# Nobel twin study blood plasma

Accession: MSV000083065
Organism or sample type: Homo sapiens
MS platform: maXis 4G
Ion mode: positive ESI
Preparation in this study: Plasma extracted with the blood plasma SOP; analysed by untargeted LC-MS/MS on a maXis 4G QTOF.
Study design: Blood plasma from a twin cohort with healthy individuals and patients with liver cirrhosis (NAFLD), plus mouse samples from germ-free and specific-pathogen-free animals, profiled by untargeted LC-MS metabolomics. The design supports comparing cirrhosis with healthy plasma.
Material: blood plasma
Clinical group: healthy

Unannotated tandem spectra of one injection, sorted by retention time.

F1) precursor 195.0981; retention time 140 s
107.051[10%]
109.062[8%]
126.927[5%]
126.999[7%]
135.010[11%]
135.041[31%]
136.045[10%]
138.073[5%]
145.015[10%]
148.998[9%]
156.983[13%]
170.970[14%]
173.012[8%]
195.098[100%]

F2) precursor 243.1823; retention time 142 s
79.053[8%]
85.026[13%]
87.887[7%]
90.998[10%]
102.091[89%]
116.987[8%]
123.063[9%]
123.116[35%]
128.112[9%]
153.032[10%]
159.972[8%]
168.024[8%]
169.087[7%]
182.092[10%]
184.157[7%]
187.098[9%]
188.069[22%]
199.088[16%]
207.149[10%]
221.038[9%]
228.124[7%]
243.183[100%]

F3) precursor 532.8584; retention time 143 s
84.046[17%]
140.069[22%]
175.058[18%]
199.070[29%]
205.063[18%]
217.081[46%]
244.094[18%]
245.081[100%]
253.060[17%]
253.091[23%]
260.064[24%]
270.055[17%]
270.112[25%]
278.121[17%]
338.181[21%]
356.072[17%]
422.449[17%]
436.875[21%]
519.125[24%]
529.243[20%]
530.251[17%]
532.859[18%]

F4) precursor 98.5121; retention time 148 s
79.983[8%]
80.948[8%]
82.995[13%]
87.004[100%]
90.941[8%]
96.008[50%]

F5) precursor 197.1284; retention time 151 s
95.086[11%]
97.102[12%]
114.985[12%]
120.081[10%]
123.096[11%]
131.975[12%]
133.970[10%]
135.941[9%]
138.055[11%]
139.073[12%]
144.087[17%]
144.958[11%]
151.077[7%]
154.073[22%]
156.047[16%]
163.014[19%]
163.146[11%]
180.100[11%]
180.999[11%]
181.122[12%]
197.130[100%]

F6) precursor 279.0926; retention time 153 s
80.012[6%]
95.086[10%]
108.046[35%]
109.046[7%]
124.087[16%]
156.007[22%]
159.006[5%]
183.151[6%]
186.031[18%]
187.036[6%]
198.986[7%]
204.042[70%]
205.042[13%]
213.113[8%]
215.078[8%]
223.092[10%]
228.125[6%]
230.054[6%]
243.071[10%]
251.079[7%]
258.057[7%]
279.090[100%]

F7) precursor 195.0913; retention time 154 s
91.053[4%]
102.947[4%]
108.995[4%]
110.070[9%]
113.969[4%]
120.980[3%]
123.014[3%]
123.045[3%]
135.044[25%]
138.066[33%]
139.073[3%]
146.062[5%]
152.975[4%]
164.031[4%]
187.007[4%]
188.950[5%]
195.089[100%]

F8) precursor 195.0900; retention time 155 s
89.059[3%]
95.048[2%]
108.057[2%]
116.966[2%]
123.080[3%]
126.951[3%]
131.083[3%]
135.043[9%]
138.029[3%]
138.066[28%]
139.068[2%]
141.969[2%]
143.981[1%]
155.032[4%]
155.973[2%]
170.106[4%]
170.972[2%]
173.019[2%]
177.030[2%]
184.101[2%]
193.078[2%]
195.089[100%]

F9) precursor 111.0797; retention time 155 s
77.998[9%]
81.937[8%]
82.993[5%]
83.085[10%]
85.023[17%]
87.003[100%]
87.042[9%]
88.022[25%]
89.000[11%]
91.938[5%]
96.010[35%]
97.009[12%]
97.026[11%]
99.020[9%]
101.137[5%]
105.016[10%]
106.014[17%]

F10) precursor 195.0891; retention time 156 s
109.100[6%]
116.016[8%]
125.025[6%]
129.991[8%]
135.044[13%]
137.046[8%]
137.096[10%]
138.065[21%]
149.944[5%]
151.113[7%]
166.989[7%]
170.982[9%]
171.955[7%]
172.942[8%]
195.086[100%]

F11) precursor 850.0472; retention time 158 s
125.933[11%]
135.003[13%]
179.065[11%]
182.967[11%]
193.991[14%]
203.050[12%]
249.898[10%]
263.018[12%]
299.926[17%]
341.197[12%]
396.922[15%]
399.118[12%]
405.991[11%]
406.884[12%]
616.846[11%]
692.015[12%]
694.001[11%]
706.989[15%]
807.957[30%]
808.010[100%]
809.020[17%]
850.049[18%]

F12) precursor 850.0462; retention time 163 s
175.988[11%]
182.970[12%]
211.093[15%]
212.912[12%]
222.079[10%]
232.985[14%]
243.067[17%]
245.937[10%]
279.093[19%]
424.969[12%]
477.062[10%]
489.004[15%]
506.946[11%]
553.015[11%]
675.985[11%]
681.389[11%]
695.492[14%]
714.976[13%]
807.997[100%]
808.921[10%]
808.996[25%]
850.048[18%]

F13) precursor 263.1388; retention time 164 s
91.052[7%]
120.081[6%]
123.114[8%]
130.051[16%]
134.058[7%]
136.074[8%]
136.950[7%]
144.989[9%]
159.010[9%]
163.073[7%]
163.116[6%]
166.088[16%]
187.091[7%]
195.024[7%]
202.136[6%]
203.020[8%]
209.013[6%]
220.959[8%]
221.058[11%]
245.131[7%]
245.195[7%]
263.143[100%]

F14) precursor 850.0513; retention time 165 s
83.019[35%]
230.934[14%]
246.916[13%]
258.961[12%]
403.482[11%]
411.957[12%]
418.884[15%]
432.895[12%]
433.319[12%]
449.451[13%]
451.956[17%]
506.976[11%]
523.937[10%]
632.754[11%]
663.292[10%]
698.937[11%]
726.058[11%]
780.628[17%]
786.984[11%]
808.002[100%]
809.005[16%]
850.045[14%]

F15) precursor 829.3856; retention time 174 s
80.946[21%]
111.067[15%]
159.086[17%]
169.077[17%]
186.081[18%]
211.095[15%]
224.105[15%]
251.130[15%]
279.097[23%]
286.805[15%]
296.158[34%]
307.115[17%]
324.145[31%]
405.957[15%]
561.669[20%]
567.933[15%]
595.013[21%]
601.294[18%]
607.750[15%]
617.067[18%]
654.818[15%]
829.388[100%]

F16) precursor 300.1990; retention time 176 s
81.072[10%]
89.050[11%]
99.042[19%]
102.091[80%]
115.039[18%]
123.118[37%]
125.093[12%]
125.125[12%]
145.052[18%]
150.071[13%]
151.074[11%]
158.930[10%]
183.121[11%]
193.140[93%]
202.100[12%]
216.117[24%]
238.845[12%]
246.947[11%]
248.052[13%]
279.043[10%]
281.232[13%]
300.198[100%]

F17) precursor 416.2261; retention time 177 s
89.058[9%]
132.101[10%]
133.086[16%]
159.065[10%]
165.077[8%]
176.089[10%]
202.105[9%]
216.124[43%]
218.044[14%]
219.132[9%]
226.074[13%]
242.189[10%]
255.017[10%]
259.162[11%]
277.122[9%]
302.993[10%]
319.919[9%]
332.183[9%]
336.961[13%]
394.467[9%]
414.226[10%]
416.230[100%]

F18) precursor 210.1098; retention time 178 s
83.089[55%]
86.093[31%]
94.062[33%]
109.101[33%]
111.047[36%]
114.970[44%]
116.002[57%]
125.988[40%]
126.993[43%]
133.059[43%]
133.097[37%]
149.086[47%]
151.025[35%]
153.060[36%]
154.073[100%]
161.038[43%]
165.055[47%]
166.953[30%]
167.107[36%]
174.055[40%]
181.927[36%]
189.012[34%]

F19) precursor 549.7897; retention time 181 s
80.947[18%]
83.019[15%]
110.071[73%]
116.068[14%]
137.085[16%]
175.124[15%]
209.954[16%]
214.135[20%]
226.114[14%]
228.103[15%]
231.959[17%]
243.956[16%]
312.156[15%]
320.750[16%]
321.963[14%]
324.150[34%]
345.143[16%]
409.660[15%]
452.197[24%]
516.510[15%]
526.992[19%]
549.786[100%]

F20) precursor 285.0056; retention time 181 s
117.057[29%]
141.061[4%]
143.072[11%]
144.044[12%]
145.051[16%]
158.084[14%]
159.068[5%]
169.049[6%]
194.962[6%]
219.183[4%]
220.978[4%]
221.031[5%]
223.970[28%]
225.972[45%]
226.971[4%]
240.004[4%]
243.145[7%]
265.980[24%]
266.986[20%]
267.980[100%]
268.978[7%]
283.138[5%]

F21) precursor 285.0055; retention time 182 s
117.057[18%]
118.060[5%]
143.074[22%]
144.044[4%]
158.084[7%]
159.067[5%]
169.050[5%]
187.063[4%]
197.974[5%]
211.989[10%]
223.972[20%]
224.973[9%]
225.970[58%]
226.973[10%]
244.014[4%]
265.982[37%]
266.984[11%]
267.980[100%]
268.983[20%]
283.015[5%]
283.153[6%]
285.010[9%]

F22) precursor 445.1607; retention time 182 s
80.948[6%]
110.073[6%]
123.079[7%]
127.008[6%]
140.062[7%]
158.995[6%]
171.083[7%]
180.070[7%]
215.101[7%]
223.972[7%]
235.171[8%]
241.089[9%]
273.121[9%]
285.986[8%]
287.092[8%]
303.072[8%]
309.818[8%]
332.144[19%]
335.735[8%]
349.097[8%]
428.135[100%]
429.139[19%]

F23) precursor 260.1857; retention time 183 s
85.028[68%]
99.046[11%]
99.080[6%]
118.943[8%]
131.000[8%]
139.041[6%]
144.098[14%]
145.015[8%]
153.057[8%]
154.998[7%]
162.993[7%]
174.129[7%]
178.947[8%]
193.007[9%]
201.114[36%]
202.120[13%]
206.079[9%]
219.030[9%]
219.170[11%]
235.987[6%]
244.028[8%]
260.188[100%]

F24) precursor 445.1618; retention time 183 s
86.097[9%]
135.120[14%]
145.101[9%]
158.103[9%]
187.077[12%]
197.092[11%]
213.012[11%]
267.156[12%]
278.865[11%]
286.085[14%]
293.086[9%]
298.879[11%]
299.138[17%]
319.051[9%]
321.078[19%]
323.226[10%]
334.066[9%]
403.015[10%]
428.013[12%]
428.132[100%]
429.130[49%]
445.158[60%]

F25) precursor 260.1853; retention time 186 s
85.028[69%]
85.049[6%]
86.032[5%]
100.990[5%]
117.088[4%]
127.078[5%]
144.100[5%]
157.017[4%]
172.087[4%]
174.985[5%]
182.913[7%]
189.127[4%]
190.997[9%]
194.992[4%]
196.940[5%]
201.108[11%]
203.102[6%]
204.944[5%]
218.007[5%]
218.030[6%]
239.024[5%]
260.188[100%]

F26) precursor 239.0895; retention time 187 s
140.048[13%]
182.044[11%]
185.049[10%]
185.989[15%]
190.044[11%]
197.055[13%]
217.065[13%]
221.109[11%]
237.025[10%]
239.090[100%]

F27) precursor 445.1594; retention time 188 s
84.080[13%]
90.117[17%]
119.052[13%]
149.055[11%]
197.085[13%]
211.069[10%]
225.101[10%]
246.979[10%]
283.109[16%]
299.139[19%]
301.120[13%]
307.027[10%]
332.161[11%]
333.167[10%]
341.010[11%]
345.986[15%]
350.839[11%]
410.114[14%]
427.147[16%]
428.134[100%]
429.138[14%]
445.165[23%]

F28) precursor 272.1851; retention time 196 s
83.022[21%]
85.029[48%]
86.030[17%]
99.057[18%]
137.092[18%]
148.996[15%]
150.925[13%]
156.888[21%]
168.950[14%]
170.011[21%]
177.092[13%]
191.025[18%]
205.074[12%]
211.131[13%]
213.115[33%]
213.983[14%]
225.115[15%]
229.074[16%]
235.140[15%]
239.069[21%]
248.053[14%]
272.187[100%]

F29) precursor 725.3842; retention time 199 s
83.023[13%]
159.092[35%]
201.123[14%]
208.108[11%]
215.899[11%]
245.183[11%]
277.137[12%]
278.935[13%]
400.014[13%]
416.722[24%]
480.748[13%]
481.319[11%]
489.257[12%]
491.278[28%]
524.263[13%]
604.265[12%]
622.693[12%]
645.367[11%]
650.823[11%]
657.039[11%]
663.901[12%]
725.387[100%]

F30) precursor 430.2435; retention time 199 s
81.069[7%]
115.039[11%]
115.074[6%]
123.053[6%]
132.103[7%]
159.062[19%]
168.991[6%]
174.810[6%]
185.016[5%]
216.122[41%]
217.130[7%]
248.951[5%]
263.221[6%]
294.846[5%]
299.053[5%]
299.141[9%]
301.051[5%]
313.202[6%]
371.208[5%]
390.026[7%]
398.126[5%]
430.246[100%]

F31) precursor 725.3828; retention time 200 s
131.977[15%]
157.082[13%]
173.136[18%]
217.102[12%]
239.125[15%]
343.694[12%]
345.166[12%]
346.046[14%]
358.084[12%]
385.163[12%]
395.213[12%]
416.736[19%]
476.555[13%]
515.251[20%]
555.201[17%]
556.348[13%]
576.349[12%]
581.973[12%]
596.541[13%]
618.349[17%]
659.844[21%]
725.385[100%]

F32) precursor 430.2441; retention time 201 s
116.981[11%]
123.117[22%]
133.045[13%]
156.932[9%]
159.064[23%]
184.945[10%]
203.113[10%]
204.889[12%]
215.817[11%]
216.048[13%]
216.122[100%]
217.124[19%]
219.099[10%]
239.000[10%]
241.048[10%]
243.064[11%]
256.101[10%]
279.053[14%]
364.973[10%]
389.026[14%]
403.244[12%]
430.249[81%]

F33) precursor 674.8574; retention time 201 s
86.093[21%]
173.084[28%]
184.943[20%]
238.121[18%]
259.164[17%]
326.750[20%]
341.009[17%]
349.896[16%]
352.205[17%]
393.026[17%]
429.184[16%]
436.239[16%]
438.031[21%]
440.104[19%]
471.979[16%]
533.191[16%]
550.192[16%]
569.918[17%]
624.969[20%]
646.289[17%]
653.593[25%]
674.855[100%]

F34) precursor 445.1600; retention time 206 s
86.095[20%]
132.098[7%]
154.052[6%]
167.046[6%]
168.081[6%]
183.048[7%]
199.075[7%]
212.951[6%]
217.102[6%]
218.022[6%]
259.102[10%]
296.126[6%]
299.139[8%]
346.091[5%]
349.965[7%]
373.682[6%]
391.016[7%]
400.133[6%]
401.135[6%]
428.131[100%]
429.143[32%]
445.155[15%]

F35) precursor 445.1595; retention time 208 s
175.075[9%]
197.036[7%]
199.092[8%]
213.087[7%]
237.090[7%]
239.069[9%]
241.084[11%]
256.964[11%]
269.081[11%]
272.151[8%]
282.917[7%]
299.140[17%]
300.160[7%]
332.156[7%]
383.081[8%]
410.117[7%]
428.135[100%]
429.120[10%]
429.151[21%]
430.138[9%]
443.194[10%]
443.289[9%]

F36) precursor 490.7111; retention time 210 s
110.072[6%]
123.117[5%]
169.076[5%]
170.035[5%]
175.056[4%]
191.036[4%]
202.046[4%]
218.094[4%]
238.113[5%]
258.137[4%]
302.050[4%]
324.220[4%]
359.116[5%]
369.128[8%]
375.093[4%]
385.135[4%]
393.134[5%]
410.153[4%]
411.161[8%]
476.699[6%]
485.136[6%]
490.711[100%]

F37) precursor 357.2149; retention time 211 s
95.904[3%]
99.043[4%]
115.038[13%]
123.115[19%]
140.145[4%]
143.096[15%]
149.093[4%]
159.065[17%]
160.066[4%]
173.080[3%]
202.106[13%]
203.115[4%]
216.123[24%]
242.134[3%]
245.148[6%]
250.155[100%]
251.162[3%]
263.161[3%]
291.191[3%]
324.221[3%]
341.248[4%]
357.215[42%]

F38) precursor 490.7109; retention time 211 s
83.065[15%]
107.085[13%]
138.064[14%]
154.018[18%]
175.894[12%]
225.020[13%]
255.972[14%]
270.003[14%]
278.934[14%]
285.096[18%]
287.145[13%]
304.046[16%]
304.964[17%]
306.906[13%]
337.209[14%]
347.120[18%]
420.179[18%]
430.244[13%]
455.158[13%]
469.228[14%]
482.212[30%]
490.706[100%]

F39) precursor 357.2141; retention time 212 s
81.070[16%]
102.088[8%]
115.036[8%]
116.058[6%]
123.117[19%]
126.053[7%]
143.089[8%]
145.048[11%]
159.067[21%]
183.102[6%]
202.109[25%]
216.121[20%]
228.125[10%]
250.154[100%]
251.155[9%]
252.160[6%]
263.170[7%]
291.701[6%]
293.065[6%]
311.944[6%]
335.136[6%]
357.213[78%]

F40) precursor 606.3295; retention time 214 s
86.097[27%]
131.083[8%]
132.100[22%]
133.106[8%]
160.104[8%]
170.056[7%]
181.061[8%]
200.032[8%]
245.184[25%]
246.115[10%]
272.170[10%]
297.676[8%]
339.134[8%]
396.201[12%]
407.252[19%]
436.680[13%]
450.007[7%]
475.232[10%]
475.716[10%]
502.943[8%]
541.290[20%]
606.329[100%]

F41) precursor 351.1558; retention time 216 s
120.082[14%]
133.018[9%]
145.103[12%]
162.078[23%]
189.105[9%]
190.084[24%]
191.082[25%]
193.081[13%]
206.107[24%]
211.063[10%]
227.123[9%]
229.237[12%]
230.142[18%]
273.896[10%]
274.999[17%]
291.031[15%]
293.022[14%]
311.157[9%]
333.234[13%]
347.152[14%]
348.929[12%]
351.152[100%]

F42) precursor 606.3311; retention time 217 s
113.071[15%]
172.943[21%]
233.142[13%]
239.126[16%]
278.951[13%]
377.077[16%]
390.147[13%]
391.720[13%]
403.184[27%]
405.214[20%]
407.256[36%]
484.745[13%]
487.833[13%]
496.276[14%]
525.041[25%]
531.777[26%]
532.295[19%]
540.781[63%]
545.219[14%]
584.878[14%]
599.845[14%]
606.326[100%]

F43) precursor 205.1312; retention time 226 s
82.920[3%]
119.084[3%]
127.092[3%]
136.954[3%]
140.010[3%]
141.978[3%]
144.991[3%]
145.026[4%]
163.001[7%]
163.119[12%]
177.037[4%]
178.120[15%]
179.132[5%]
180.999[3%]
196.137[7%]
205.132[100%]

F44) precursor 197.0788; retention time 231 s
90.950[12%]
99.005[13%]
105.033[12%]
116.999[11%]
123.080[8%]
139.068[13%]
139.115[18%]
151.961[12%]
152.103[17%]
154.947[13%]
172.983[8%]
175.031[17%]
187.051[21%]
189.047[19%]
195.026[11%]
197.080[100%]

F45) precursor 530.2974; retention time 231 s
127.087[18%]
135.092[10%]
155.079[9%]
182.996[13%]
183.151[14%]
206.048[9%]
229.155[100%]
230.152[12%]
301.162[15%]
311.132[10%]
313.155[13%]
319.225[10%]
349.145[12%]
350.205[9%]
353.042[15%]
384.086[12%]
388.956[14%]
442.504[10%]
505.220[12%]
510.293[9%]
519.502[15%]
530.292[42%]

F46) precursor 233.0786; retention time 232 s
84.959[11%]
96.087[4%]
97.064[4%]
100.989[2%]
143.069[5%]
144.953[3%]
145.020[8%]
162.963[4%]
180.002[4%]
181.027[5%]
182.018[4%]
186.006[5%]
194.007[4%]
194.079[4%]
202.078[3%]
207.065[3%]
212.096[3%]
215.124[4%]
233.080[100%]

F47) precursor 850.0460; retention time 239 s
123.064[13%]
126.057[15%]
126.972[13%]
175.990[12%]
183.150[16%]
188.134[13%]
195.097[17%]
240.091[14%]
297.934[14%]
299.146[14%]
299.919[12%]
301.096[13%]
314.896[13%]
342.934[12%]
355.106[13%]
675.981[42%]
689.273[14%]
699.113[16%]
808.003[100%]
808.997[25%]
847.461[16%]
850.050[13%]

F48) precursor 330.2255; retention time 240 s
81.071[6%]
83.022[6%]
169.086[6%]
170.094[5%]
172.109[5%]
196.179[5%]
198.017[4%]
199.120[7%]
209.108[6%]
210.093[10%]
212.100[10%]
213.078[7%]
227.116[16%]
235.128[5%]
239.081[7%]
240.092[6%]
241.096[20%]
255.114[81%]
269.151[5%]
283.108[13%]
301.117[100%]
330.227[6%]

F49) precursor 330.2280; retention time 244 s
170.093[6%]
183.092[6%]
189.111[4%]
195.098[6%]
197.072[10%]
198.079[13%]
199.075[5%]
211.085[11%]
212.094[10%]
213.106[12%]
225.069[10%]
226.074[26%]
227.118[11%]
229.097[9%]
240.093[10%]
241.097[88%]
242.103[5%]
255.115[15%]
256.119[6%]
283.109[91%]
301.120[100%]
330.227[12%]

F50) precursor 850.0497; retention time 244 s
229.219[9%]
286.105[9%]
319.929[9%]
388.160[10%]
393.097[9%]
468.133[9%]
499.147[8%]
501.222[10%]
543.367[11%]
562.904[10%]
569.026[10%]
583.098[10%]
596.715[9%]
625.149[8%]
633.023[9%]
653.690[10%]
656.052[10%]
672.624[12%]
714.054[11%]
807.919[13%]
808.003[100%]
809.010[12%]

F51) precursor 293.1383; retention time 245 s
81.068[19%]
141.066[15%]
146.056[15%]
165.042[18%]
168.080[22%]
199.128[23%]
200.129[23%]
201.100[16%]
211.087[24%]
213.111[21%]
223.095[21%]
225.106[31%]
228.127[22%]
249.020[15%]
257.128[21%]
258.138[28%]
267.121[17%]
269.125[20%]
270.123[15%]
271.145[15%]
285.123[94%]
293.136[100%]

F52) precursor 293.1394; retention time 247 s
143.094[13%]
183.089[14%]
185.116[13%]
196.103[13%]
199.125[14%]
213.100[18%]
213.138[14%]
225.099[27%]
226.109[17%]
227.120[15%]
232.116[15%]
239.117[14%]
241.132[19%]
253.130[14%]
270.142[23%]
271.128[20%]
279.138[17%]
283.132[17%]
285.128[20%]
286.128[41%]
287.137[34%]
293.139[100%]

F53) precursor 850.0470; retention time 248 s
134.100[22%]
173.125[20%]
245.943[23%]
309.182[62%]
310.189[18%]
311.076[20%]
312.206[19%]
390.084[18%]
420.877[18%]
499.190[23%]
514.211[18%]
550.612[19%]
585.265[25%]
655.124[19%]
709.296[25%]
718.418[22%]
727.147[20%]
740.194[18%]
747.232[19%]
807.996[100%]
810.014[21%]
850.051[43%]

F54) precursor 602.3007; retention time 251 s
136.118[22%]
138.055[21%]
151.148[16%]
174.014[15%]
185.101[21%]
204.088[100%]
222.092[27%]
223.005[13%]
232.972[13%]
236.033[15%]
241.055[16%]
247.134[16%]
250.990[13%]
255.113[28%]
301.147[25%]
357.992[15%]
382.192[13%]
389.110[16%]
459.136[16%]
468.106[15%]
500.154[14%]
512.923[15%]

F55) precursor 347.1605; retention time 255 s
141.069[4%]
146.098[8%]
147.087[6%]
185.104[6%]
186.055[4%]
187.123[8%]
213.147[3%]
214.892[3%]
215.117[100%]
216.118[22%]
233.050[3%]
241.131[4%]
269.128[10%]
297.119[6%]
301.157[4%]
303.129[3%]
315.131[8%]
316.149[5%]
329.110[5%]
329.149[4%]
330.220[3%]
347.162[62%]

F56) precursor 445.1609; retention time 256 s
80.952[6%]
141.026[6%]
144.992[6%]
175.038[7%]
175.079[7%]
184.072[7%]
203.067[6%]
215.068[8%]
244.966[6%]
295.084[6%]
308.103[8%]
326.033[5%]
340.668[7%]
353.132[6%]
358.204[6%]
362.120[5%]
392.102[6%]
426.118[15%]
428.134[100%]
429.138[21%]
429.377[5%]
445.159[30%]

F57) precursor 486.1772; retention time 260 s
159.091[18%]
169.014[17%]
174.928[13%]
181.021[18%]
228.930[12%]
243.214[12%]
247.038[12%]
253.118[14%]
261.100[13%]
296.947[16%]
298.915[12%]
309.130[14%]
310.142[100%]
316.800[18%]
328.162[25%]
338.001[18%]
353.095[13%]
396.973[12%]
427.013[16%]
462.554[13%]
481.115[13%]
486.178[18%]

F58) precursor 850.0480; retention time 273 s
121.083[10%]
153.062[10%]
156.980[10%]
201.089[9%]
243.940[10%]
267.955[12%]
288.860[10%]
290.930[13%]
319.932[12%]
343.137[14%]
359.008[12%]
360.997[10%]
443.135[12%]
563.961[14%]
593.026[13%]
601.466[9%]
622.135[10%]
676.971[9%]
695.813[10%]
807.997[100%]
809.010[11%]
847.039[10%]

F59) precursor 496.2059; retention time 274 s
80.948[31%]
162.991[14%]
172.069[14%]
183.093[14%]
227.083[25%]
228.077[19%]
243.110[31%]
244.116[21%]
248.967[15%]
255.114[48%]
269.095[18%]
285.120[17%]
299.139[24%]
301.117[73%]
303.138[100%]
320.922[14%]
354.279[14%]
365.107[23%]
371.237[22%]
373.107[15%]
435.099[18%]
496.199[25%]

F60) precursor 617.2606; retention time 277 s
183.955[27%]
204.974[25%]
225.928[25%]
227.925[24%]
229.918[20%]
243.938[26%]
245.936[47%]
247.929[34%]
289.942[29%]
311.950[23%]
314.150[26%]
393.968[33%]
411.982[20%]
413.980[20%]
455.989[49%]
475.993[26%]
480.216[56%]
481.226[36%]
540.005[100%]
558.013[32%]
614.765[21%]
615.198[21%]

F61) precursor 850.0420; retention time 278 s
154.998[12%]
155.981[10%]
167.937[11%]
169.138[10%]
172.057[13%]
201.125[11%]
209.084[13%]
210.920[17%]
212.916[10%]
380.789[12%]
456.985[12%]
518.968[13%]
542.248[11%]
568.969[15%]
603.073[11%]
664.905[12%]
675.983[39%]
721.573[12%]
727.133[12%]
808.005[100%]
809.011[13%]
827.146[12%]

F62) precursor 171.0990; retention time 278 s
90.902[13%]
93.069[16%]
110.972[23%]
115.074[14%]
128.020[16%]
128.994[31%]
132.004[25%]
147.990[15%]
149.938[15%]
150.010[15%]
155.971[16%]
171.098[100%]

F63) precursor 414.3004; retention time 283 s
76.039[21%]
85.065[12%]
107.085[18%]
121.101[15%]
131.092[10%]
145.103[15%]
189.163[24%]
207.095[14%]
215.127[16%]
215.182[18%]
217.068[15%]
225.161[15%]
239.179[13%]
252.168[13%]
266.196[10%]
305.234[11%]
312.119[11%]
321.258[27%]
339.265[27%]
340.253[12%]
410.940[13%]
414.305[100%]
